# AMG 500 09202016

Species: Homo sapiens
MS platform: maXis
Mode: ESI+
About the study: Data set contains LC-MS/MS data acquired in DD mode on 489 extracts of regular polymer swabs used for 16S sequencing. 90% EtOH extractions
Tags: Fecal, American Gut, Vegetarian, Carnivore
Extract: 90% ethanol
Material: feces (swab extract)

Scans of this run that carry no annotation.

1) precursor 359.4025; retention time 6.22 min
<MZ>79.0747 81.0891 82.0922 83.1063 84.1025 93.0910 95.1074 96.1116 97.1247 103.0623 109.1266 110.1309 111.1441 113.1217 123.1458 125.1612 126.1616 137.1662 141.1643 149.1449 151.1770 155.1836 161.0451 175.1893 179.2236 193.2359 207.2616 208.2664 239.2621 270.2705 281.3507 299.3689 323.3689 324.3738 341.3587 341.3885</MZ>
<h>37 580 67 332 37 58 1000 77 497 65 436 68 188 31 335 105 67 148 34 34 58 36 32 38 115 34 40 62 33 32 176 49 34 39 35 56</h>

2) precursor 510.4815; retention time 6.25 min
<MZ>80.0708 81.0889 89.0782 93.0887 95.1052 107.1063 109.1249 111.1372 119.1139 121.1275 123.1442 124.1063 133.1169 135.1477 142.0576 143.0597 147.1485 159.1525 161.1691 165.2001 175.1896 177.1498 199.2129 200.2174 203.2317 215.2266 219.2663 227.2492 228.2515 243.2631 259.2964 283.2355 369.4333 370.4354 371.4407 510.4832</MZ>
<h>22 32 169 30 71 24 53 22 28 25 44 38 71 61 1000 25 156 27 74 40 75 34 262 28 24 20 28 190 31 34 24 24 640 152 24 32</h>

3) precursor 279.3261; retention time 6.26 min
<MZ>77.0566 79.0694 83.0656 83.1017 85.1190 91.0736 93.0877 95.1041 97.1218 99.1339 105.0684 107.1032 109.1226 121.1201 127.1719 135.1445 136.1107 136.1476 147.1462 153.1956 161.8025 161.8944 189.1984 231.1390 260.8632 263.2927 279.3281</MZ>
<h>17 103 65 35 60 27 42 13 34 17 9 7 16 48 26 13 17 28 19 18 13 16 10 13 36 11 1000</h>

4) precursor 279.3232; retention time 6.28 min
<MZ>79.0736 83.0647 83.1032 85.1180 91.0715 95.1020 97.0809 107.1069 109.1162 111.0982 116.0481 122.1259 233.1780 279.3233</MZ>
<h>53 54 124 61 61 89 23 54 61 49 61 63 28 1000</h>

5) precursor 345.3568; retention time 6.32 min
<MZ>81.0832 83.0980 85.1151 95.1014 97.1162 109.1175 123.1372 239.2753 283.3095 284.3138</MZ>
<h>127 88 45 165 75 53 33 36 1000 149</h>

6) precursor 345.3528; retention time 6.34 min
<MZ>81.0826 83.0984 85.0771 85.1128 89.0714 89.0922 95.1001 97.1145 99.1336 101.0727 109.1174 110.1242 111.1379 115.0895 121.1226 123.1376 125.1500 137.1537 149.1550 159.1301 165.2015 239.2776 247.7985 283.0822 283.1316 283.3058 284.3096 285.3123</MZ>
<h>141 79 37 22 32 26 158 102 26 22 129 27 68 22 22 73 29 23 26 24 31 59 25 24 27 1000 234 28</h>

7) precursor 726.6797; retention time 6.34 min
<MZ>89.0720 133.1071 143.1288 171.1641 172.1674 177.1403 227.2353 228.2397 255.2714 311.3424 312.3457 443.4410 681.6208 682.6227 726.6817</MZ>
<h>68 85 21 518 57 26 461 89 30 1000 164 21 63 37 676</h>

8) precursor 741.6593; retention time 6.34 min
<MZ>89.0729 133.1068 171.1650 177.1373 227.2352 311.3425 312.3453 313.3520 681.6202 682.6177 741.6625</MZ>
<h>54 68 66 46 113 1000 233 21 87 36 26</h>

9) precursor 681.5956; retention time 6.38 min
<MZ>89.0704 133.1019 171.1587 172.1622 177.1332 199.1935 200.1966 227.2281 228.2325 311.3323 312.3360 637.5637</MZ>
<h>41 61 954 115 21 235 36 1000 148 746 146 22</h>

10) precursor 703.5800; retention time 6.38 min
<MZ>701.5641 703.5776</MZ>
<h>1000 343</h>

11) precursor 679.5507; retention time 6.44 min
<MZ>117.0999 171.1511 172.1548 227.2183 228.2230 311.3185 312.3235 676.5030</MZ>
<h>32 980 92 1000 121 125 21 55</h>

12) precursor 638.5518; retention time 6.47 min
<MZ>89.0652 133.0936 199.1800 311.3121 312.3167 313.3170 355.3457 593.4923 638.5536</MZ>
<h>44 57 68 1000 192 24 21 73 613</h>

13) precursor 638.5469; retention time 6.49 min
<MZ>89.0629 133.0926 171.1469 199.1787 200.1832 227.2104 311.3087 312.3115 313.3120 593.4883 594.5109 638.5474</MZ>
<h>44 74 114 398 54 99 1000 169 36 112 22 696</h>

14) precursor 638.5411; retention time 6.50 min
<MZ>89.0615 133.0896 171.1439 172.1477 177.1165 199.1760 200.1791 227.2090 228.2117 311.3044 312.3082 313.3090 593.4854 594.4786 638.5406</MZ>
<h>40 52 861 103 27 1000 131 924 179 929 167 23 74 26 754</h>

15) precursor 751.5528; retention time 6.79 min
<MZ>199.1688 200.1724 227.2003 228.2036</MZ>
<h>1000 122 980 141</h>

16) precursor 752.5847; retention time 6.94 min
<MZ>87.0428 93.0683 95.0844 109.1009 131.0693 135.1193 137.1312 140.1065 143.1069 144.1103 145.1102 163.1501 165.0944 171.1397 175.1386 177.1127 195.1117 199.1681 200.1729 227.2004 228.2037 255.2308 256.2292 275.1840 283.2624 284.2613 311.2891 339.3232 340.3275 460.8281 577.4440 707.5312 748.4963 749.4897 750.5123 752.5818</MZ>
<h>16 22 29 17 15 18 19 16 258 43 16 20 16 63 16 17 15 191 20 217 35 51 36 18 265 28 17 326 74 14 13 17 16 26 29 1000</h>

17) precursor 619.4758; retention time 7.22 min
<MZ>171.1381 199.1691 200.1741 227.2002 228.2041 229.2085 255.2308</MZ>
<h>75 931 96 1000 127 20 106</h>

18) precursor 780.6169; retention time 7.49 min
<MZ>89.0575 95.0852 117.0909 119.0822 133.0983 143.0713 143.1059 150.1367 156.0999 157.1059 159.1157 170.1150 171.1373 172.1416 173.1368 175.1449 177.1158 195.1463 199.1693 227.2012 228.2053 229.2001 255.2315 283.2648 291.2162 311.2931 312.3004 339.2847 367.3564 368.3593 369.3676 442.3801 553.3817 777.5159 778.5604 780.6176</MZ>
<h>17 28 68 22 18 15 180 18 26 22 24 15 38 25 23 31 22 20 36 512 70 19 105 31 17 246 21 16 207 48 17 16 18 20 26 1000</h>

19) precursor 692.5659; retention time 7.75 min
<MZ>93.0672 101.0587 105.0709 108.0855 115.1175 117.0890 135.1187 143.1071 149.1325 156.0999 162.1328 175.1317 177.1026 199.1710 215.1791 226.1096 227.2001 228.1711 228.2068 255.2294 261.1754 282.2770 283.2635 311.2925 312.2946 313.2770 326.3015 391.2583 414.2979 415.3110 505.5267 534.5236 552.5337 553.5379 689.4506 692.5625</MZ>
<h>38 15 24 20 15 27 18 65 21 56 16 30 20 46 22 17 437 15 76 114 20 24 47 99 15 43 44 34 60 33 16 16 297 72 15 1000</h>

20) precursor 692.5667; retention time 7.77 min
<MZ>109.0993 117.0900 143.1064 147.1151 156.1006 171.1376 173.1310 175.1301 177.1629 227.2002 228.2082 229.2180 239.1445 266.2943 279.1306 280.2935 282.2807 283.2736 308.2962 309.2710 311.2963 312.2988 327.3059 337.2635 391.2574 409.2664 414.2974 449.2637 455.3073 514.4324 534.5284 546.9717 552.4295 552.5388 553.5425 692.5657</MZ>
<h>46 135 126 70 218 85 74 87 53 389 46 58 47 67 59 56 79 173 126 61 332 48 55 48 78 82 96 80 46 51 161 50 69 585 150 1000</h>

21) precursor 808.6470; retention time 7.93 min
<MZ>171.1380 172.1410 199.1672 227.2004 228.2047 255.2314 256.2345 311.2944 312.2994 808.6483</MZ>
<h>535 73 12 231 20 227 32 525 100 1000</h>

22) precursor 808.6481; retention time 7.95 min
<MZ>171.1382 172.1429 199.1714 227.2017 228.2019 238.2617 255.2316 256.2344 257.2390 283.2650 311.2939 312.2971 352.1736 359.2808 387.3151 508.3065 804.5559 805.5516 808.6495</MZ>
<h>120 11 11 259 31 9 236 37 11 8 148 21 13 7 9 6 13 5 1000</h>

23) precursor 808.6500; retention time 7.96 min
<MZ>171.1372 175.1351 199.1707 227.2007 228.2040 238.2517 255.2332 256.2363 283.2643 311.2954 312.2989 387.3115 764.5947 804.5470 808.6483</MZ>
<h>41 5 24 181 14 11 190 31 27 37 8 5 5 12 1000</h>

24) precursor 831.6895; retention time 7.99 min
<MZ>283.2628 284.2669 311.2944 312.2978 829.6016</MZ>
<h>1000 184 950 192 25</h>

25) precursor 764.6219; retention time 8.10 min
<MZ>95.0855 119.0831 121.1003 171.1364 199.1719 200.1693 227.2012 228.2049 255.2315 256.2348 262.2567 283.2623 311.2993 414.2973 537.4333 719.5776 764.6225</MZ>
<h>8 6 5 7 9 6 250 30 179 25 8 15 26 5 5 6 1000</h>

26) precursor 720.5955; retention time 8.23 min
<MZ>95.0481 95.0836 99.0809 124.0798 163.0919 171.1377 182.0838 184.0719 199.1330 227.1998 228.2034 255.2316 256.2392 257.2450 283.2650 307.2954 311.2944 313.2701 326.1775 327.2832 328.2843 359.2790 387.3113 454.3766 717.4748 717.6205 718.6397 720.5965</MZ>
<h>5 13 6 5 5 12 5 9 14 178 24 184 34 7 14 5 24 11 6 9 5 6 6 7 6 6 6 1000</h>

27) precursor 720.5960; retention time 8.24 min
<MZ>95.0860 122.1114 155.0098 164.0751 171.1333 172.1409 174.1006 188.0803 199.1663 225.7397 227.2005 228.2052 229.1224 255.2322 256.2349 283.2644 287.1837 308.2839 309.2798 311.2575 311.2972 313.2800 314.2743 324.1443 348.2696 395.3708 396.3993 450.3087 451.3154 512.8373 591.4440 691.4962 717.5130 717.6152 718.6233 720.5970</MZ>
<h>11 8 7 7 8 7 7 11 11 7 189 33 10 175 52 17 12 10 15 11 23 17 9 11 8 9 9 9 8 8 7 7 8 10 8 1000</h>

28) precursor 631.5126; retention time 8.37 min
<MZ>227.2007 228.2042 255.2319 256.2351</MZ>
<h>979 140 1000 175</h>

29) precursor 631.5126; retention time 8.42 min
<MZ>85.1005 95.0866 171.1368 199.1691 200.1730 227.2001 228.2029 255.2317 256.2333 283.2642 284.2673 311.2930</MZ>
<h>26 24 25 378 54 928 177 1000 149 315 118 44</h>

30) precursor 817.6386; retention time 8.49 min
<MZ>227.2006 228.2045 309.2787 310.2826 311.2883 813.6049 814.6078 815.6106</MZ>
<h>1000 135 833 169 25 254 228 63</h>

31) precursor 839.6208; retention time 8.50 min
<MZ>227.2009 228.2042 283.2639 309.2809 310.2841 835.6655 836.6760 837.6829 839.6203</MZ>
<h>74 25 6 35 27 38 45 21 1000</h>

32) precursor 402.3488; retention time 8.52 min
<MZ>81.0683 95.0830 108.0538 109.0625 121.1030 130.0780 135.0823 136.0521 137.0604 138.0689 140.0770 147.0412 149.0943 150.0650 151.0715 161.0956 163.0754 166.0749 171.1168 177.0907 178.0746 178.0966 203.1368 205.1199 223.1463 248.1757 255.2269 267.2088 304.2314 326.1460 330.3168 359.2922 388.2944 400.2801 400.3703 402.3490</MZ>
<h>29 23 18 52 14 33 51 87 344 129 24 22 14 43 21 33 20 29 17 171 17 40 32 35 17 17 24 31 27 22 19 30 11 17 10 1000</h>

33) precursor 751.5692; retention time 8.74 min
<MZ>227.2025 228.2039 283.2624 309.2777 310.2838 311.2964 551.3922 748.6281 749.6323 751.5684</MZ>
<h>36 14 11 15 9 7 6 101 42 1000</h>

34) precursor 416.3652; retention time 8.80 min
<MZ>95.0853 107.0483 121.0646 122.0725 123.0801 135.0817 137.0598 138.0676 150.0670 151.0753 152.0789 163.0746 164.0834 177.0912 191.1075 192.1096 205.1218 416.3644</MZ>
<h>21 18 30 44 60 27 20 25 158 838 110 18 20 37 132 17 26 1000</h>

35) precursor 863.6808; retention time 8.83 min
<MZ>227.2006 228.2046 255.2325 256.2371 283.2637 284.2674 311.2957 312.2987</MZ>
<h>996 125 213 40 244 46 1000 176</h>

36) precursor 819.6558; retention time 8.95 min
<MZ>227.2009 228.2046 255.2324 256.2364 283.2635 284.2674 311.2948 312.2977</MZ>
<h>1000 133 368 58 386 61 884 189</h>

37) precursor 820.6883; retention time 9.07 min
<MZ>83.0851 89.0581 95.0854 121.0967 161.0861 220.9570 227.2022 228.2038 228.2412 255.2321 256.2356 283.2638 284.2660 309.2791 310.2808 311.2938 312.2948 313.1543 313.2912 337.3237 513.3607 541.3751 595.4200 628.4363 684.6144 817.6335 818.5914 818.6751 820.6866</MZ>
<h>13 13 19 11 9 10 154 15 13 428 79 71 29 263 66 105 44 10 12 17 9 17 17 9 10 12 9 121 1000</h>

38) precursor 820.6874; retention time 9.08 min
<MZ>227.2009 255.2327 256.2361 257.2389 283.2651 285.3479 297.2768 309.2787 310.2796 311.2932 312.2996 343.2776 595.4170 775.6119 817.5681 818.6700 820.6879</MZ>
<h>122 538 63 20 71 12 17 392 75 110 27 14 15 16 19 253 1000</h>

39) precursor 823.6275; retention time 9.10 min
<MZ>83.0847 136.1039 162.0984 227.1998 245.1523 255.2346 256.2372 283.2611 284.2617 309.2781 310.2841 311.2914 312.2277 312.2992 542.3962 595.4131 666.6710 749.4421 819.6754 820.6841 821.6939 823.6266</MZ>
<h>8 5 5 31 6 15 24 13 8 32 27 11 5 11 7 9 6 5 31 186 81 1000</h>

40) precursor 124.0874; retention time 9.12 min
<MZ>124.0885</MZ>
<h>1000</h>
